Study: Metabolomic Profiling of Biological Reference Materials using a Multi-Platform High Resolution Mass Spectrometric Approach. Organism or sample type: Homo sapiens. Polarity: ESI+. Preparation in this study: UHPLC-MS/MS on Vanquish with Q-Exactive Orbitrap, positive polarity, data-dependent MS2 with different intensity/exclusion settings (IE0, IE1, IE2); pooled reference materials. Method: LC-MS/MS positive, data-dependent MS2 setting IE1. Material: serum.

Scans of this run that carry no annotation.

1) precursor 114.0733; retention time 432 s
[72.081]=3.9 [72.937]=100.0 [73.047]=4.7 [90.948]=64.9 [91.057]=20.4 [108.958]=17.5

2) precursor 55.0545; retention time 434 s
[51.023]=1.1 [53.003]=18.4 [53.039]=36.1 [55.055]=100.0

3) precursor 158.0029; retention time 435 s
[70.942]=3.5 [78.011]=3.7 [78.997]=6.8 [88.952]=7.6 [97.007]=23.5 [106.992]=28.8 [111.968]=12.2 [112.076]=6.4 [112.112]=4.0 [115.964]=3.2 [125.003]=100.0 [129.978]=3.8 [131.001]=2.9 [140.001]=29.8 [140.849]=3.7 [141.001]=3.3 [153.015]=2.9 [158.003]=5.5

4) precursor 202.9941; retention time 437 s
[55.084]=3.2 [83.022]=7.9 [152.007]=100.0 [185.968]=51.9 [202.994]=35.4

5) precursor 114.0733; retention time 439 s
[68.050]=5.7 [72.081]=3.7 [72.937]=100.0 [73.047]=4.4 [90.948]=66.9 [91.057]=20.7 [108.958]=16.1

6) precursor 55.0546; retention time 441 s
[51.023]=1.5 [53.003]=17.6 [53.039]=37.1 [55.055]=100.0

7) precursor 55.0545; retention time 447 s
[51.023]=2.0 [53.003]=15.6 [53.039]=37.8 [55.055]=100.0

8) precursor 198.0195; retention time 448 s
[137.987]=100.0 [180.009]=14.5 [198.019]=44.8

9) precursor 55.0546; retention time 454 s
[51.023]=2.0 [53.003]=16.6 [53.039]=38.8 [55.055]=100.0

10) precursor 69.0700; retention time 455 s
[53.003]=100.0 [53.005]=16.5 [56.384]=15.6 [64.840]=16.5

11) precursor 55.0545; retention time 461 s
[51.023]=1.5 [53.003]=19.0 [53.039]=35.3 [55.055]=100.0

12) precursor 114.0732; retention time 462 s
[68.050]=2.1 [72.081]=5.8 [72.937]=100.0 [73.047]=7.2 [90.948]=64.0 [91.057]=30.7 [108.958]=16.5

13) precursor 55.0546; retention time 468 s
[51.023]=1.9 [53.003]=18.6 [53.039]=38.2 [55.055]=100.0

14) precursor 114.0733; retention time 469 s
[72.081]=4.5 [72.937]=100.0 [73.047]=6.4 [86.071]=2.0 [90.948]=64.6 [91.057]=30.2 [108.958]=15.7

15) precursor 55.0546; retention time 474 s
[51.023]=1.0 [53.003]=17.1 [53.039]=34.7 [55.055]=100.0

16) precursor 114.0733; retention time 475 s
[72.081]=6.3 [72.937]=100.0 [73.047]=9.7 [90.948]=62.8 [91.057]=36.8 [108.958]=16.0

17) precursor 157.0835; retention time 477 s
[53.939]=3.8 [56.965]=8.8 [57.935]=2.8 [70.069]=3.5 [72.081]=6.6 [74.937]=18.1 [92.948]=11.2 [115.964]=100.0 [133.950]=5.5 [133.975]=46.3 [144.966]=6.5 [157.084]=96.7

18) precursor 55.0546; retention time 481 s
[51.023]=1.6 [53.003]=18.5 [53.039]=36.7 [55.055]=100.0

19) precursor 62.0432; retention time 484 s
[52.898]=2.8 [59.521]=14.5 [62.043]=100.0

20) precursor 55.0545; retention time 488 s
[51.023]=1.2 [53.003]=15.9 [53.039]=34.1 [55.055]=100.0

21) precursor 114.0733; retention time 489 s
[72.081]=4.8 [72.937]=100.0 [73.047]=9.7 [86.071]=2.0 [90.948]=64.8 [91.057]=39.1 [108.958]=16.6

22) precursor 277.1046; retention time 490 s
[82.054]=34.5 [163.027]=37.7 [174.055]=100.0 [207.054]=62.6 [233.070]=62.4 [235.169]=46.2 [251.081]=65.2

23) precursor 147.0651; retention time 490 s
[55.935]=9.6 [56.965]=4.6 [64.928]=4.2 [70.073]=7.2 [71.909]=3.1 [85.065]=3.3 [86.096]=47.1 [87.100]=100.0 [88.968]=8.6 [90.948]=3.2 [105.070]=3.7 [107.904]=3.6 [119.085]=3.4 [123.965]=26.4 [124.015]=27.1 [128.951]=54.1 [142.026]=5.5 [147.065]=19.2

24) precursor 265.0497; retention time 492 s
[177.024]=13.0 [189.044]=8.3 [190.026]=9.9 [200.031]=2.6 [212.071]=3.8 [218.041]=36.9 [221.041]=100.0 [221.063]=3.1 [235.052]=10.0 [247.041]=7.0 [265.050]=32.0

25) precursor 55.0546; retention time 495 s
[51.023]=1.6 [53.003]=19.4 [53.039]=44.7 [55.055]=100.0

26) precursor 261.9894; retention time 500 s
[139.063]=26.4 [181.073]=100.0 [261.989]=10.3

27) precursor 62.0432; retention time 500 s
[52.020]=3.5 [55.831]=3.3 [58.998]=3.2 [59.521]=11.7 [62.043]=100.0

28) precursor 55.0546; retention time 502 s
[51.023]=1.2 [53.003]=16.2 [53.039]=38.3 [55.055]=100.0

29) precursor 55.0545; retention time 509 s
[53.003]=16.3 [53.039]=40.4 [55.055]=100.0

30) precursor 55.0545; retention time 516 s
[51.023]=1.5 [53.003]=20.4 [53.039]=37.7 [55.055]=100.0

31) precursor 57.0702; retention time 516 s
[53.003]=100.0

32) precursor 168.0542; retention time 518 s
[56.965]=3.1 [70.016]=2.3 [98.025]=2.6 [104.030]=3.2 [113.036]=3.7 [116.966]=4.9 [126.044]=47.6 [126.956]=4.0 [127.039]=4.7 [133.033]=3.4 [135.049]=5.8 [139.052]=98.8 [139.982]=7.8 [144.966]=4.0 [146.042]=18.4 [148.057]=16.6 [155.046]=6.4 [163.028]=3.5 [168.054]=100.0

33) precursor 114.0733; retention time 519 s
[55.055]=2.1 [68.050]=2.6 [71.029]=3.9 [72.081]=13.2 [72.937]=100.0 [73.047]=13.2 [80.034]=2.4 [86.071]=2.1 [90.948]=64.7 [91.057]=61.1 [108.958]=16.2

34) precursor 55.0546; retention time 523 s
[50.160]=1.1 [51.023]=1.9 [51.234]=1.1 [53.003]=16.9 [53.039]=39.2 [55.055]=100.0

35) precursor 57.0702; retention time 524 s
[53.002]=100.0 [53.998]=23.6 [55.055]=19.5

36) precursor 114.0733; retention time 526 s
[68.050]=2.3 [69.070]=3.5 [71.029]=4.0 [72.081]=6.3 [72.937]=100.0 [73.047]=10.6 [79.054]=4.0 [90.948]=60.4 [91.057]=52.2 [96.081]=3.6 [108.958]=17.9

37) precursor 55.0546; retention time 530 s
[51.023]=1.6 [52.882]=1.0 [53.003]=17.8 [53.039]=37.7 [55.055]=100.0

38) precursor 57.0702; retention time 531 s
[53.003]=100.0

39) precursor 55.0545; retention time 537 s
[51.023]=1.6 [53.003]=16.7 [53.039]=34.2 [55.055]=100.0

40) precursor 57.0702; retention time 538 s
[53.003]=100.0 [53.998]=22.0

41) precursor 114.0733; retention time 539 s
[68.050]=2.8 [71.029]=5.3 [72.081]=7.5 [72.937]=100.0 [73.047]=18.4 [80.034]=2.1 [86.071]=3.4 [90.948]=66.3 [91.057]=78.4 [108.958]=16.1

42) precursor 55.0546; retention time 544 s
[53.003]=18.3 [53.039]=41.6 [55.055]=100.0

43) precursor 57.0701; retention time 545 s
[53.003]=100.0

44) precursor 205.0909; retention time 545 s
[139.051]=1.0 [149.024]=6.0 [161.064]=7.8 [163.075]=1.3 [183.078]=25.8 [194.891]=1.0 [205.091]=100.0

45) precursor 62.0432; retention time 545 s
[51.713]=2.5 [53.453]=3.2 [59.521]=11.5 [62.043]=100.0

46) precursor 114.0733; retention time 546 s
[68.050]=2.7 [72.081]=8.8 [72.937]=100.0 [73.047]=18.3 [86.071]=2.8 [90.948]=63.0 [91.057]=71.6 [108.958]=16.7

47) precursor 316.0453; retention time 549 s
[76.030]=8.7 [103.021]=18.2 [168.007]=43.9 [194.013]=6.1 [194.990]=15.4 [200.986]=4.2 [207.993]=9.1 [212.024]=100.0 [223.012]=84.0 [226.004]=36.0 [240.039]=27.0 [241.022]=24.9 [252.011]=60.4 [270.021]=88.6 [281.009]=62.3 [299.020]=26.8 [316.045]=20.8

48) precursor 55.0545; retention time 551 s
[51.023]=2.0 [53.003]=17.5 [53.039]=37.0 [55.055]=100.0

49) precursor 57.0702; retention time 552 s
[53.002]=100.0 [53.998]=30.1

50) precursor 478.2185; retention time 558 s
[91.947]=5.1 [121.065]=100.0 [130.166]=5.9 [140.153]=5.3 [191.969]=7.1 [213.091]=65.3 [257.129]=57.6 [270.174]=5.1 [320.927]=5.3 [433.160]=24.3 [478.219]=17.3

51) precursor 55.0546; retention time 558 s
[51.023]=1.7 [53.003]=18.3 [53.039]=39.1 [55.055]=100.0

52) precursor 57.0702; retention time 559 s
[53.003]=100.0

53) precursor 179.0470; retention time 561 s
[56.979]=58.4 [71.085]=64.2 [85.065]=87.3 [92.988]=68.0 [119.026]=89.9 [137.046]=82.8 [144.068]=99.1 [146.961]=100.0 [149.948]=66.3 [155.974]=96.4

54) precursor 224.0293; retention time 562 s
[62.982]=4.1 [92.079]=3.8 [139.983]=4.9 [145.052]=2.8 [156.997]=5.7 [199.044]=9.6 [201.061]=3.1 [224.029]=100.0

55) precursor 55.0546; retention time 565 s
[50.074]=0.9 [51.023]=1.5 [53.003]=17.1 [53.039]=38.8 [55.055]=100.0

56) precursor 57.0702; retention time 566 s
[53.003]=100.0

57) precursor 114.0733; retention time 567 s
[68.050]=3.0 [71.029]=2.3 [72.081]=8.5 [72.937]=100.0 [73.047]=20.9 [79.021]=2.1 [86.071]=3.5 [90.948]=63.1 [91.057]=83.3 [108.958]=14.9

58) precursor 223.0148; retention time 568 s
[124.967]=15.6 [131.025]=2.4 [165.993]=100.0

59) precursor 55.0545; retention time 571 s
[51.023]=1.4 [53.003]=17.9 [53.039]=38.5 [55.055]=100.0

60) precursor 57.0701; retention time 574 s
[53.003]=100.0
